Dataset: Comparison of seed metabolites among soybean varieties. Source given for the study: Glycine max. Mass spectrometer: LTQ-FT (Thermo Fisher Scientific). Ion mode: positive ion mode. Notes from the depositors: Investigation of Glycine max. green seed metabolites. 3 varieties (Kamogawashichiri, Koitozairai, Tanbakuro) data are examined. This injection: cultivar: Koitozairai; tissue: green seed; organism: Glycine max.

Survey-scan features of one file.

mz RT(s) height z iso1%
235.177 2050 2.7e3 - -
1123.710 2050 2.5e3 1 52
1125.682 2050 2.0e3 - -
728.524 2050 1.2e3 - -
376.048 2053 1.6e3 - -
717.526 2053 1.3e3 - -
470.357 2053 1.2e3 - -
717.559 2053 1.1e3 - -
810.853 2053 9.5e2 - -
376.053 2053 9.1e2 - -
966.519 2056 5.6e3 2 61
893.469 2058 5.4e3 - -
743.438 2058 5.0e3 1 59
761.472 2058 1.7e3 - -
377.044 2058 1.5e3 - -
1102.788 2058 1.4e3 - -
357.267 2058 1.4e3 - -
810.826 2058 1.2e3 - -
1118.598 2058 1.1e3 - -
894.381 2058 1.0e3 - -
893.437 2061 3.4e3 - -
378.016 2061 2.4e3 - -
235.177 2061 2.4e3 - -
376.018 2061 2.1e3 - -
761.410 2061 1.4e3 - -
610.233 2061 9.4e2 - -
1132.742 2064 3.8e3 1 78
515.322 2064 3.2e3 - -
765.444 2064 2.6e3 - -
709.481 2064 2.3e3 - -
1146.759 2064 1.7e3 - -
611.288 2064 1.2e3 - -
1118.867 2064 1.2e3 - -
610.300 2064 9.1e2 - -
1123.678 2066 6.0e3 - -
1102.581 2066 1.4e3 - -
304.640 2066 1.3e3 - -
449.271 2066 1.2e3 - -
714.607 2066 1.2e3 - -
1118.550 2066 1.1e3 - -
